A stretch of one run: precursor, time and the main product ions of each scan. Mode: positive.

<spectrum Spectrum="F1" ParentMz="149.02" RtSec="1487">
<productMz>149.023 121.028 102.922 81.991 58.907 50.945</productMz>
<ab>100 30 8 7 6 6</ab>
</spectrum>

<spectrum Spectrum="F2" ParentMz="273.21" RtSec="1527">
<productMz>259.191 217.144 204.118 203.128 185.117 149.096 139.112</productMz>
<ab>100 57 3 25 10 3 4</ab>
</spectrum>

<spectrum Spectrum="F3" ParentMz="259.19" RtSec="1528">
<productMz>259.190 252.160 241.179 204.205 204.120 204.035 203.128 185.117 152.978 139.112</productMz>
<ab>100 2 2 3 15 4 36 13 2 2</ab>
</spectrum>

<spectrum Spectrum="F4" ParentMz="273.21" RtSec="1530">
<productMz>259.190 217.143 204.119 203.128 185.117 149.096 139.112</productMz>
<ab>100 53 3 25 9 3 4</ab>
</spectrum>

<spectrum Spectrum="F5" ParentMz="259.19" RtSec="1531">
<productMz>259.190 252.150 204.205 204.120 203.128 199.231 185.117 152.892 139.112 101.007</productMz>
<ab>100 3 3 16 35 3 12 2 2 2</ab>
</spectrum>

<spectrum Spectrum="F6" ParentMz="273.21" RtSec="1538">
<productMz>259.190 217.144 215.047 204.122 203.128 185.117 139.112</productMz>
<ab>100 52 3 6 25 8 4</ab>
</spectrum>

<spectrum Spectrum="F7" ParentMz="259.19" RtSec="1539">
<productMz>259.190 252.156 252.146 204.207 204.121 204.038 203.128 185.117 157.871 127.163</productMz>
<ab>100 4 4 5 31 5 35 11 3 4</ab>
</spectrum>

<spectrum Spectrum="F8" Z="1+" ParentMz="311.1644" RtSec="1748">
<productMz>284.077 273.818 255.101 237.091 204.118 203.106 177.054 162.099 161.096 135.044</productMz>
<ab>6 24 23 5 21 12 30 9 100 32</ab>
</spectrum>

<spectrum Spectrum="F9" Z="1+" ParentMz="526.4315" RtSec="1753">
<productMz>510.408 509.404 327.201 273.818 204.119</productMz>
<ab>4 100 16 16 12</ab>
</spectrum>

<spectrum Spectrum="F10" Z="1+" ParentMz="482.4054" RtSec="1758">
<productMz>466.382 465.379 283.176 273.819 204.121</productMz>
<ab>6 100 10 13 10</ab>
</spectrum>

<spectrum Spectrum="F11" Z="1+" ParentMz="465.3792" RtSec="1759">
<productMz>448.245 329.323 284.079 283.175 273.818 271.262 264.105 204.203 204.118 177.112</productMz>
<ab>11 11 10 100 66 14 9 10 54 9</ab>
</spectrum>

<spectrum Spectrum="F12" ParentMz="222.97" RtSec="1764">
<productMz>204.203 204.119 204.034 179.982 160.976 151.880 147.869 125.000 98.984 63.036</productMz>
<ab>8 40 7 6 100 5 5 11 8 5</ab>
</spectrum>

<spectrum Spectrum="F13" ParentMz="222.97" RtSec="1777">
<productMz>204.204 204.119 204.035 199.213 193.814 160.977 125.000 106.918 98.984 87.996</productMz>
<ab>7 43 6 5 5 100 13 5 10 5</ab>
</spectrum>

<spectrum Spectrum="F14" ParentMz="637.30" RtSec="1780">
<productMz>581.242 525.179 448.246 284.078 273.819 264.105 252.139 204.117 199.222</productMz>
<ab>100 7 4 4 20 3 3 15 3</ab>
</spectrum>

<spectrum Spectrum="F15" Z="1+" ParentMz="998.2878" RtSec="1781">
<productMz>973.959 964.249 963.248 504.108 503.106 445.120 429.088 371.101 355.069 273.818</productMz>
<ab>31 61 86 22 84 23 100 24 60 59</ab>
</spectrum>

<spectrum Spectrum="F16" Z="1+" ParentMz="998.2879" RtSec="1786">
<productMz>973.968 964.252 963.248 504.107 503.107 429.089 371.102 359.028 355.070 273.819</productMz>
<ab>28 62 65 26 89 100 22 25 54 59</ab>
</spectrum>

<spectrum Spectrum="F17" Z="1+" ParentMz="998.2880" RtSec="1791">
<productMz>974.014 964.248 963.248 503.106 430.088 429.087 371.100 359.028 355.069 273.818</productMz>
<ab>33 51 72 81 20 100 26 22 52 61</ab>
</spectrum>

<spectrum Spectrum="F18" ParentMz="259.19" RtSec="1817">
<productMz>259.190 252.149 241.179 204.202 204.117 204.032 203.127 199.158 185.117 70.098</productMz>
<ab>100 2 2 3 12 3 37 1 11 2</ab>
</spectrum>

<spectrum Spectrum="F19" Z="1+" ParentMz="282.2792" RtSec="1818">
<productMz>273.818 266.255 265.252 247.241 204.117 177.163 175.075 163.148 135.117 133.065</productMz>
<ab>20 7 100 81 15 6 9 5 5 6</ab>
</spectrum>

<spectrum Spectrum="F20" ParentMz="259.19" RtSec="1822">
<productMz>259.190 252.125 241.179 204.202 204.118 204.033 203.127 199.213 185.117 63.031</productMz>
<ab>100 2 2 3 14 3 31 2 12 2</ab>
</spectrum>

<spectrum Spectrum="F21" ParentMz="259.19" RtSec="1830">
<productMz>259.190 252.140 241.178 204.203 204.118 204.033 203.128 199.223 185.117 171.944</productMz>
<ab>100 4 2 4 22 4 36 2 9 2</ab>
</spectrum>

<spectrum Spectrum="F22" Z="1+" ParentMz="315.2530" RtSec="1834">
<productMz>273.818 259.190 204.120 203.127 185.117</productMz>
<ab>8 100 7 31 12</ab>
</spectrum>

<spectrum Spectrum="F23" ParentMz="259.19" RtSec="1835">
<productMz>259.190 252.141 241.179 204.205 204.121 204.037 203.127 199.221 185.117 79.022</productMz>
<ab>100 4 3 6 27 5 31 4 9 3</ab>
</spectrum>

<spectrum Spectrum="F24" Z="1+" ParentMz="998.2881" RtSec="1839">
<productMz>973.981 963.247 503.106 445.118 429.088 371.100 359.028 355.069 284.079 273.818</productMz>
<ab>27 91 86 21 100 23 24 56 10 12</ab>
</spectrum>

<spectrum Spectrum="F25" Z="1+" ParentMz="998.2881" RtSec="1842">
<productMz>973.970 963.247 503.106 445.119 429.087 371.100 359.028 355.069 299.061 273.818</productMz>
<ab>27 100 76 20 97 21 19 54 12 55</ab>
</spectrum>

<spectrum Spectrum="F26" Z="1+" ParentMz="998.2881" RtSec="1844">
<productMz>964.247 963.247 504.106 503.106 445.119 430.088 429.087 371.100 359.027 355.069</productMz>
<ab>56 75 18 81 23 19 100 25 29 61</ab>
</spectrum>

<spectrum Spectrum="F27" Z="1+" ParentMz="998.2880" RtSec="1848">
<productMz>973.975 963.247 503.106 448.258 445.119 429.088 371.101 359.028 355.069 273.818</productMz>
<ab>26 100 91 12 18 90 28 19 52 56</ab>
</spectrum>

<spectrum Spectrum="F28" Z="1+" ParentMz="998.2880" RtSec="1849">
<productMz>964.248 963.247 504.108 503.106 445.119 429.088 371.100 359.027 355.069 273.818</productMz>
<ab>52 88 21 92 24 100 25 27 61 36</ab>
</spectrum>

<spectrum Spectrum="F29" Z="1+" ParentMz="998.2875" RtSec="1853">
<productMz>973.996 963.246 503.106 448.267 445.119 429.087 371.101 359.028 355.069 273.821</productMz>
<ab>31 100 85 13 20 99 24 28 58 20</ab>
</spectrum>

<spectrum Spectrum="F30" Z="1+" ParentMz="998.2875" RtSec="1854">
<productMz>964.247 963.247 504.106 503.106 430.087 429.088 371.101 359.027 355.069 273.818</productMz>
<ab>45 84 20 79 19 100 25 21 60 33</ab>
</spectrum>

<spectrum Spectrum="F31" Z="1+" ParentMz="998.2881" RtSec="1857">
<productMz>973.956 963.247 503.106 445.118 429.087 371.100 359.027 355.069 299.061 273.818</productMz>
<ab>31 90 97 18 100 29 25 58 17 60</ab>
</spectrum>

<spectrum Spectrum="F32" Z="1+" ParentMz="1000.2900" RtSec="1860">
<productMz>965.245 964.247 963.246 504.106 503.106 430.087 429.087 371.100 355.069 273.818</productMz>
<ab>53 100 35 49 77 50 93 30 54 49</ab>
</spectrum>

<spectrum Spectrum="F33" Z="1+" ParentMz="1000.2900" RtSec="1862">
<productMz>965.246 964.248 963.246 504.107 503.106 430.088 429.088 359.028 355.069 273.818</productMz>
<ab>48 100 30 43 64 37 81 23 51 39</ab>
</spectrum>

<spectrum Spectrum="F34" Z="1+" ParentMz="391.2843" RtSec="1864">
<productMz>284.078 279.158 273.818 273.052 252.153 204.117 204.033 199.231 167.034 149.023</productMz>
<ab>6 30 9 5 6 27 5 5 32 100</ab>
</spectrum>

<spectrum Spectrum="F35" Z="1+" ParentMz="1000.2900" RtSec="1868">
<productMz>965.246 964.248 963.246 504.106 503.106 430.088 429.087 359.027 355.069 273.818</productMz>
<ab>59 100 41 49 84 46 94 27 57 49</ab>
</spectrum>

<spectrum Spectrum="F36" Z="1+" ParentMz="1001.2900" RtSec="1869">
<productMz>966.246 965.247 505.104 504.106 503.106 431.085 430.088 429.087 355.069 273.818</productMz>
<ab>33 100 30 40 39 26 29 62 44 51</ab>
</spectrum>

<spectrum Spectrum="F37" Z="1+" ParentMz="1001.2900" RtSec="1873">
<productMz>966.244 965.246 964.250 505.104 504.107 503.106 431.084 430.089 429.087 355.069</productMz>
<ab>35 100 28 31 33 38 34 33 59 33</ab>
</spectrum>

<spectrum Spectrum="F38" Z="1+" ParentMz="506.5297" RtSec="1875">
<productMz>329.340 284.078 273.818 269.303 268.299 264.104 204.202 204.117 204.032 199.229</productMz>
<ab>4 4 27 15 100 6 4 22 4 4</ab>
</spectrum>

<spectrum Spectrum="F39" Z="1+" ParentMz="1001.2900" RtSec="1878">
<productMz>966.247 965.245 505.104 504.105 503.106 431.085 430.088 429.088 355.069 273.818</productMz>
<ab>36 100 52 43 54 34 34 66 46 60</ab>
</spectrum>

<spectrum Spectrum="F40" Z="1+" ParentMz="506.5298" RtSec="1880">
<productMz>448.264 329.335 284.077 273.818 269.303 268.299 204.203 204.118 204.034</productMz>
<ab>4 3 4 24 14 100 4 20 4</ab>
</spectrum>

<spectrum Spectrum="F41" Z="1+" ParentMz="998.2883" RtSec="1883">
<productMz>964.248 963.247 504.107 503.106 445.120 430.089 429.088 371.100 359.028 355.069</productMz>
<ab>57 84 21 87 20 18 100 26 25 58</ab>
</spectrum>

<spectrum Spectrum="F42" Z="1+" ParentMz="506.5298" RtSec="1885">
<productMz>448.264 284.077 273.818 269.303 268.299 264.104 252.147 204.120 204.036 199.228</productMz>
<ab>4 5 23 13 100 3 3 18 4 3</ab>
</spectrum>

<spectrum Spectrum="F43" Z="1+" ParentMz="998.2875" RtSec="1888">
<productMz>973.961 963.246 503.106 445.119 429.088 371.100 359.028 355.069 299.061 273.818</productMz>
<ab>27 100 85 23 98 22 22 53 14 52</ab>
</spectrum>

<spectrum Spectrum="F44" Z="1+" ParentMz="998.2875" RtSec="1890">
<productMz>964.247 963.246 504.106 503.106 445.119 429.087 371.100 359.027 355.069 273.818</productMz>
<ab>53 86 20 92 26 100 25 27 55 33</ab>
</spectrum>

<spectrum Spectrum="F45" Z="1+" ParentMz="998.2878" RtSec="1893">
<productMz>973.960 963.246 503.106 445.119 429.088 371.100 359.027 355.069 299.060 273.818</productMz>
<ab>26 100 85 17 99 20 23 55 10 50</ab>
</spectrum>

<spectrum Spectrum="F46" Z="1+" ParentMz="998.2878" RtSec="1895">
<productMz>964.248 963.247 504.106 503.106 445.119 429.087 371.100 359.027 355.069 273.818</productMz>
<ab>53 78 21 83 21 100 27 29 63 33</ab>
</spectrum>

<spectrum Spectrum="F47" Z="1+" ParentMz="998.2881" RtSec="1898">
<productMz>974.037 963.246 503.106 445.117 429.087 371.100 359.027 355.069 273.819 273.053</productMz>
<ab>20 86 88 16 100 24 23 55 16 14</ab>
</spectrum>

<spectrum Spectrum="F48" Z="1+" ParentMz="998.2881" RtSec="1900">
<productMz>964.248 963.246 504.107 503.106 445.119 430.088 429.087 359.028 355.069 273.818</productMz>
<ab>57 85 20 93 24 22 100 28 57 32</ab>
</spectrum>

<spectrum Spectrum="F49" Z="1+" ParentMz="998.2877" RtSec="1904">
<productMz>964.247 963.247 503.106 445.118 430.088 429.088 371.101 359.027 355.069 273.818</productMz>
<ab>54 86 92 20 20 100 25 29 55 33</ab>
</spectrum>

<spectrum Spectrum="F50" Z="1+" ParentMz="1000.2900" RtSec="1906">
<productMz>965.247 964.249 963.246 504.107 503.106 430.088 429.088 371.100 355.069 273.818</productMz>
<ab>50 100 38 47 67 37 87 24 54 41</ab>
</spectrum>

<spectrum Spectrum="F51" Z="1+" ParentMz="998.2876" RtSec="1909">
<productMz>964.249 963.246 504.107 503.106 445.118 429.087 371.100 359.027 355.069 273.818</productMz>
<ab>51 86 22 98 25 100 31 25 64 33</ab>
</spectrum>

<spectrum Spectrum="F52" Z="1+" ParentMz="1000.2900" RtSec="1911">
<productMz>965.245 964.247 963.246 504.106 503.106 430.088 429.087 371.100 355.069 273.818</productMz>
<ab>50 97 46 55 84 46 100 27 69 45</ab>
</spectrum>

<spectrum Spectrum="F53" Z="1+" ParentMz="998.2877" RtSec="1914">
<productMz>964.248 963.247 504.107 503.106 445.119 429.088 371.100 359.027 355.069 273.818</productMz>
<ab>57 89 18 88 20 100 27 24 56 34</ab>
</spectrum>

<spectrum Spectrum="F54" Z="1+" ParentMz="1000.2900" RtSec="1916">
<productMz>965.247 964.248 963.247 504.107 503.106 430.088 429.087 359.028 355.069 273.818</productMz>
<ab>52 100 41 50 78 45 95 27 58 39</ab>
</spectrum>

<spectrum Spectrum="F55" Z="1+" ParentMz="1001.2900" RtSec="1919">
<productMz>966.246 965.247 505.104 504.107 503.106 431.085 430.088 429.087 355.069 273.818</productMz>
<ab>37 100 38 41 47 34 37 61 44 46</ab>
</spectrum>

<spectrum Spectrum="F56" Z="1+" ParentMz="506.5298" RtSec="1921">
<productMz>448.211 284.078 273.818 269.303 268.299 204.206 204.121 204.036</productMz>
<ab>3 4 22 16 100 3 18 3</ab>
</spectrum>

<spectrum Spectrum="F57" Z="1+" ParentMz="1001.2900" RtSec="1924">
<productMz>966.246 965.246 964.249 505.103 504.106 503.106 430.088 429.087 355.069 273.818</productMz>
<ab>26 100 35 35 36 44 29 59 41 41</ab>
</spectrum>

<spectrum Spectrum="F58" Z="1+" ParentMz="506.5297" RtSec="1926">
<productMz>448.238 284.078 273.818 269.302 268.299 264.104 252.133 204.201 204.117 204.032</productMz>
<ab>3 4 20 14 100 3 4 4 18 3</ab>
</spectrum>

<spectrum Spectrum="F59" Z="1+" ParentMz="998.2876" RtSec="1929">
<productMz>973.958 963.246 503.105 445.119 429.087 371.100 359.028 355.069 299.061 273.818</productMz>
<ab>15 100 82 18 97 21 17 53 13 40</ab>
</spectrum>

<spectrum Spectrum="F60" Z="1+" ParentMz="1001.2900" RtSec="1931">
<productMz>966.245 965.246 964.248 505.104 504.107 503.106 430.088 429.087 355.069 273.818</productMz>
<ab>29 100 33 36 34 42 36 56 42 41</ab>
</spectrum>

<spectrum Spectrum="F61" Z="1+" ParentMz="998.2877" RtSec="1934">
<productMz>973.953 963.245 503.106 445.119 429.087 371.100 359.027 355.069 299.061 273.819</productMz>
<ab>21 99 97 21 100 26 23 57 11 40</ab>
</spectrum>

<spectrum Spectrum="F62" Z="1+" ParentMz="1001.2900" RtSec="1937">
<productMz>966.247 965.247 964.249 505.104 504.107 503.106 431.085 430.089 429.088 355.069</productMz>
<ab>30 100 30 35 36 45 26 28 67 34</ab>
</spectrum>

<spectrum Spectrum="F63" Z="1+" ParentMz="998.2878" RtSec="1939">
<productMz>973.975 963.246 503.106 445.119 429.087 371.100 359.027 355.069 299.061 273.818</productMz>
<ab>19 97 91 20 100 27 22 51 11 37</ab>
</spectrum>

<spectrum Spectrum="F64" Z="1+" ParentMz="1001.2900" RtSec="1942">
<productMz>966.246 965.247 964.247 505.104 504.107 503.106 430.088 429.087 355.068 273.818</productMz>
<ab>30 100 31 31 35 43 36 50 38 38</ab>
</spectrum>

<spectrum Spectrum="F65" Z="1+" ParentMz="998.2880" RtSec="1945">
<productMz>964.246 963.246 503.106 445.118 430.087 429.087 371.100 359.027 355.068 273.818</productMz>
<ab>53 86 98 23 20 100 27 24 57 26</ab>
</spectrum>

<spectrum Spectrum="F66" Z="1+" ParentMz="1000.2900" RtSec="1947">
<productMz>965.247 964.248 963.247 504.107 503.106 430.088 429.087 359.027 355.069 273.818</productMz>
<ab>37 100 50 45 71 44 96 25 47 30</ab>
</spectrum>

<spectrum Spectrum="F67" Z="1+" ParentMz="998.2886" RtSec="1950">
<productMz>964.247 963.246 504.106 503.106 445.119 429.087 371.100 359.028 355.069 299.061</productMz>
<ab>45 81 14 85 18 100 27 22 54 13</ab>
</spectrum>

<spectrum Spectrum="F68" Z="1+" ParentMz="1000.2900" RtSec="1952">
<productMz>965.246 964.248 963.247 504.106 503.106 430.088 429.087 371.101 355.069 273.818</productMz>
<ab>29 100 50 54 79 42 98 28 57 30</ab>
</spectrum>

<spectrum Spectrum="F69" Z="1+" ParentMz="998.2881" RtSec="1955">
<productMz>964.247 963.246 503.106 445.119 430.088 429.087 371.100 359.027 355.069 273.817</productMz>
<ab>43 83 80 19 16 100 22 23 54 19</ab>
</spectrum>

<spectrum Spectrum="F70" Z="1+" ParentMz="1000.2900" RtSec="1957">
<productMz>965.245 964.248 963.247 504.107 503.106 430.088 429.088 359.027 355.069 273.818</productMz>
<ab>29 100 49 46 76 40 91 26 50 29</ab>
</spectrum>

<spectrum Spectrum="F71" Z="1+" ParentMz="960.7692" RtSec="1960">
<productMz>842.180 805.899 645.461 448.236 418.334 329.315 310.281 309.278 284.078 273.818</productMz>
<ab>4 4 5 5 4 5 13 100 7 35</ab>
</spectrum>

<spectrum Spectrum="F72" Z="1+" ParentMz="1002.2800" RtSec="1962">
<productMz>967.243 966.246 965.248 505.104 504.106 503.106 431.084 430.088 429.087 355.069</productMz>
<ab>23 100 44 34 25 23 29 33 36 26</ab>
</spectrum>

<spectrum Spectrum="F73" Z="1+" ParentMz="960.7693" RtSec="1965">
<productMz>645.444 448.226 373.152 329.309 310.281 309.278 284.078 273.817 264.103 252.126</productMz>
<ab>6 7 4 5 13 100 5 32 5 5</ab>
</spectrum>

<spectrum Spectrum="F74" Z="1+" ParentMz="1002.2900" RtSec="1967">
<productMz>973.972 966.246 965.244 505.103 504.106 431.084 430.088 429.087 355.068 273.818</productMz>
<ab>30 100 47 37 35 37 37 41 31 53</ab>
</spectrum>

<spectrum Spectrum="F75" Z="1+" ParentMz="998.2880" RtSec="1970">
<productMz>973.956 963.246 503.106 445.118 429.087 371.100 359.027 355.069 299.061 273.818</productMz>
<ab>11 96 89 25 100 27 23 57 9 28</ab>
</spectrum>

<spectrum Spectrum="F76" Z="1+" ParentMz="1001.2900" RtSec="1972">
<productMz>965.245 964.245 505.104 504.106 503.106 431.084 430.088 429.087 355.069 273.818</productMz>
<ab>100 30 35 34 40 29 32 58 42 29</ab>
</spectrum>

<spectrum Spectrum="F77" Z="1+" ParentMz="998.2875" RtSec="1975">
<productMz>974.039 963.246 503.106 445.119 429.087 371.100 359.027 355.068 299.060 273.818</productMz>
<ab>12 100 95 21 99 28 26 55 11 31</ab>
</spectrum>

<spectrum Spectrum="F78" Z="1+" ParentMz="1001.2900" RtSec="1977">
<productMz>966.246 965.246 964.249 505.104 504.107 503.106 431.084 430.088 429.087 355.069</productMz>
<ab>22 100 33 35 35 43 30 28 56 40</ab>
</spectrum>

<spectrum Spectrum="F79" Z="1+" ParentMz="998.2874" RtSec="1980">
<productMz>973.969 963.245 503.106 445.119 429.087 371.100 359.027 355.068 299.061 273.818</productMz>
<ab>15 98 89 20 100 27 26 50 15 30</ab>
</spectrum>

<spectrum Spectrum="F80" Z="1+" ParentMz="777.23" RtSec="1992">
<productMz>742.191 741.191 519.136 504.105 503.105 445.118 429.087 371.100 355.068 299.060</productMz>
<ab>41 100 18 21 94 35 54 47 34 54</ab>
</spectrum>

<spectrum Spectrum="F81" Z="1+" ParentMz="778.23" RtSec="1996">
<productMz>742.193 504.107 503.106 446.120 430.088 429.087 372.100 371.100 355.069 299.061</productMz>
<ab>100 58 32 17 26 25 17 22 17 32</ab>
</spectrum>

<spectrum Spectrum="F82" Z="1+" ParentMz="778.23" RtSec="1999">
<productMz>742.192 504.106 503.106 446.119 430.088 429.087 372.101 371.100 355.069 299.061</productMz>
<ab>100 62 32 17 27 24 16 24 18 35</ab>
</spectrum>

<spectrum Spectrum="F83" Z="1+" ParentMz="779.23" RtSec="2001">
<productMz>743.191 742.192 505.104 504.106 503.105 431.084 429.087 371.100 355.068 299.061</productMz>
<ab>100 15 45 19 20 20 16 17 14 25</ab>
</spectrum>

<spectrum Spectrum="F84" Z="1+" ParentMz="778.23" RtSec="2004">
<productMz>742.193 504.107 503.106 446.120 430.088 429.088 372.101 371.101 355.069 299.061</productMz>
<ab>100 62 34 17 26 24 18 25 19 33</ab>
</spectrum>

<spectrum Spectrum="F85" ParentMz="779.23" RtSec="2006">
<productMz>743.191 742.193 505.105 504.107 503.107 431.085 429.087 371.101 299.061 273.818</productMz>
<ab>100 18 47 20 20 17 15 17 28 14</ab>
</spectrum>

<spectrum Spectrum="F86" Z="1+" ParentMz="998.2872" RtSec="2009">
<productMz>964.247 963.245 504.106 503.106 445.118 429.087 371.099 359.027 355.068 273.818</productMz>
<ab>56 85 22 93 22 100 26 21 58 28</ab>
</spectrum>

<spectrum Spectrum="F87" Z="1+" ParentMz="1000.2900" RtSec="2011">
<productMz>965.246 964.247 963.246 504.106 503.106 430.088 429.087 371.100 355.069 273.817</productMz>
<ab>45 100 54 50 80 39 92 27 53 37</ab>
</spectrum>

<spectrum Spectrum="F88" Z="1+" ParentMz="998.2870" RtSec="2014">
<productMz>973.941 963.246 503.106 445.119 429.087 371.100 359.027 355.069 299.061 273.818</productMz>
<ab>13 98 81 21 100 26 27 51 12 11</ab>
</spectrum>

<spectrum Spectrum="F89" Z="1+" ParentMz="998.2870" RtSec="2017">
<productMz>964.247 963.246 504.106 503.106 445.118 429.087 371.100 359.027 355.069 273.818</productMz>
<ab>58 94 20 91 22 100 30 29 60 26</ab>
</spectrum>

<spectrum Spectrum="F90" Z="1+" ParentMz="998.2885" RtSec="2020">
<productMz>973.976 963.248 503.106 445.119 429.088 371.101 359.028 355.069 299.061 273.818</productMz>
<ab>18 100 96 15 96 22 28 58 12 37</ab>
</spectrum>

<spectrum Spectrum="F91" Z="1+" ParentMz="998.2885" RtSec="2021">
<productMz>964.248 963.248 504.108 503.107 445.118 429.088 371.101 359.028 355.069 273.818</productMz>
<ab>48 88 19 91 21 100 28 25 55 27</ab>
</spectrum>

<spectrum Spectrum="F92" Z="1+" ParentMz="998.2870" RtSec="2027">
<productMz>973.984 963.246 503.105 445.118 429.087 371.100 359.027 355.069 299.061 273.818</productMz>
<ab>19 100 88 23 93 25 23 53 11 37</ab>
</spectrum>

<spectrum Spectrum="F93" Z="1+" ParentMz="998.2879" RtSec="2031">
<productMz>973.949 963.247 503.106 445.119 429.088 371.100 359.028 355.069 299.061 273.818</productMz>
<ab>12 94 86 20 100 23 22 50 12 39</ab>
</spectrum>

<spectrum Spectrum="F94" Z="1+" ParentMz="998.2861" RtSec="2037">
<productMz>974.015 963.247 503.107 445.119 429.088 371.101 359.028 355.069 299.061 273.818</productMz>
<ab>12 100 94 21 94 21 28 52 13 37</ab>
</spectrum>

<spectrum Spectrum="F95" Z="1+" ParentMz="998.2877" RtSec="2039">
<productMz>964.246 963.246 504.105 503.106 445.119 429.087 371.100 359.027 355.068 273.818</productMz>
<ab>48 86 21 87 20 100 26 24 58 27</ab>
</spectrum>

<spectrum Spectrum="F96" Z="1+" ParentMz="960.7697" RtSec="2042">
<productMz>645.464 448.240 310.281 309.278 284.078 273.818</productMz>
<ab>4 3 13 100 3 19</ab>
</spectrum>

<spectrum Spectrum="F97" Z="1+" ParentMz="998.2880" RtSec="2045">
<productMz>964.247 963.246 503.106 445.118 430.088 429.087 371.100 359.027 355.068 273.818</productMz>
<ab>53 90 90 22 18 100 27 30 59 30</ab>
</spectrum>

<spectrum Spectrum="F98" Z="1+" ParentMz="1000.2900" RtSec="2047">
<productMz>965.246 964.247 963.247 504.106 503.106 430.088 429.087 359.027 355.069 273.818</productMz>
<ab>46 99 46 51 84 41 100 22 52 38</ab>
</spectrum>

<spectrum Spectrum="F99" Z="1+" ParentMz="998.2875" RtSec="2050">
<productMz>964.247 963.247 504.107 503.106 445.119 430.088 429.088 371.101 359.028 355.069</productMz>
<ab>53 82 18 87 20 16 100 22 26 48</ab>
</spectrum>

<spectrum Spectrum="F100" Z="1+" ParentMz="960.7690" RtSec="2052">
<productMz>645.461 448.231 310.281 309.278 273.818</productMz>
<ab>4 4 12 100 20</ab>
</spectrum>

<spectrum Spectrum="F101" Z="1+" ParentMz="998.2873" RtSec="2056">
<productMz>964.246 963.246 503.106 445.119 430.089 429.087 371.100 359.027 355.069 273.818</productMz>
<ab>54 95 100 20 19 97 30 22 57 29</ab>
</spectrum>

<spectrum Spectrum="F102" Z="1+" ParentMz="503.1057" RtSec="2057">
<productMz>448.236 415.035 329.318 299.061 284.078 273.818 204.208 204.123 204.040 199.217</productMz>
<ab>12 8 10 100 10 58 11 45 8 8</ab>
</spectrum>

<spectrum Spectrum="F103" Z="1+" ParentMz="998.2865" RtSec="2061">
<productMz>964.247 963.247 504.107 503.106 445.119 429.087 371.100 359.028 355.069 273.818</productMz>
<ab>51 91 20 91 21 100 30 27 55 30</ab>
</spectrum>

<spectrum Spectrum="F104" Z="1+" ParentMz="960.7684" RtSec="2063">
<productMz>645.473 448.245 353.305 310.281 309.278 273.818</productMz>
<ab>3 3 3 13 100 19</ab>
</spectrum>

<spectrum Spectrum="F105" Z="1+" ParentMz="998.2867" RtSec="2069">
<productMz>974.038 963.246 503.106 445.118 429.087 371.100 359.027 355.069 299.061 273.822</productMz>
<ab>20 91 98 17 100 24 25 55 10 19</ab>
</spectrum>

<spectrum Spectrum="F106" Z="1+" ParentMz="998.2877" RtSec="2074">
<productMz>973.954 963.246 503.106 445.119 429.087 371.099 359.028 355.069 299.061 273.818</productMz>
<ab>24 95 95 24 100 22 27 57 13 46</ab>
</spectrum>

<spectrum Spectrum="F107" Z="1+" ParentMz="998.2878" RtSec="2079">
<productMz>973.971 963.250 503.108 445.120 429.089 371.100 359.028 355.070 299.062 273.818</productMz>
<ab>30 100 86 19 98 21 24 51 12 49</ab>
</spectrum>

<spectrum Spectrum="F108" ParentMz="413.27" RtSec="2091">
<productMz>329.345 301.141 284.079 273.819 273.053 272.910 272.779 204.211 204.126 204.041</productMz>
<ab>12 100 17 22 12 10 10 11 68 14</ab>
</spectrum>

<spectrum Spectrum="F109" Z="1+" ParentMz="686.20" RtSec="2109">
<productMz>431.084 430.087 429.087 361.024 360.027 359.027 357.065 356.069 355.069 273.818</productMz>
<ab>43 100 78 11 23 36 7 15 19 7</ab>
</spectrum>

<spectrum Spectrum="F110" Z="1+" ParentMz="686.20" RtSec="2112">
<productMz>431.085 430.088 429.087 361.024 360.027 359.027 357.065 356.069 355.069 273.818</productMz>
<ab>38 100 77 13 24 34 6 14 19 6</ab>
</spectrum>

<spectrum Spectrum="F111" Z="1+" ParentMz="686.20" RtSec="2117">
<productMz>431.084 430.087 429.087 361.024 360.027 359.027 357.065 356.069 355.069 273.818</productMz>
<ab>38 100 75 12 24 35 5 14 20 5</ab>
</spectrum>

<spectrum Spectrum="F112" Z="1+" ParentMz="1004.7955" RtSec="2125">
<productMz>973.979 973.879 968.248 645.482 448.250 353.304 310.281 309.278 284.078 273.818</productMz>
<ab>10 4 7 5 4 4 11 100 4 23</ab>
</spectrum>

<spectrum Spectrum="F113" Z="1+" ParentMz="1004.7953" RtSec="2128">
<productMz>974.001 968.245 645.445 448.224 353.303 310.281 309.278 284.077 273.818</productMz>
<ab>9 4 4 4 4 11 100 4 21</ab>
</spectrum>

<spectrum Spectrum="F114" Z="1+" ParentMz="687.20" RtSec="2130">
<productMz>432.084 431.085 430.088 429.087 361.024 360.027 359.027 357.065 356.069 355.068</productMz>
<ab>18 100 46 52 24 14 25 14 9 17</ab>
</spectrum>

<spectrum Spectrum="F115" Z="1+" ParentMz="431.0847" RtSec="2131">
<productMz>384.040 361.024 360.027 359.027 343.013 273.817 204.127</productMz>
<ab>4 100 64 39 5 3 9</ab>
</spectrum>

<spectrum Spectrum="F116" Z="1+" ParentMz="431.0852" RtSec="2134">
<productMz>384.039 383.043 361.024 360.028 359.027 343.012 273.818 204.128</productMz>
<ab>3 3 100 61 38 4 10 8</ab>
</spectrum>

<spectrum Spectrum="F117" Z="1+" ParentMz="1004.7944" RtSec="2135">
<productMz>973.976 968.241 645.459 448.236 353.305 329.313 310.281 309.278 284.078 273.817</productMz>
<ab>12 5 4 4 4 4 13 100 4 7</ab>
</spectrum>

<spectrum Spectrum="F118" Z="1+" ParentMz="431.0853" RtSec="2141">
<productMz>384.041 361.024 360.027 359.027 273.818 204.128</productMz>
<ab>3 100 61 34 8 7</ab>
</spectrum>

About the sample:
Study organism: Bacteria
Mass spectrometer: LTQ Orbitrap
Run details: material: fermentation extract (cells and resin, ethyl acetate); strain: isolate KP120; medium: ISP-2 broth with sea salt; method: LTQ Orbitrap positive mode
Dataset: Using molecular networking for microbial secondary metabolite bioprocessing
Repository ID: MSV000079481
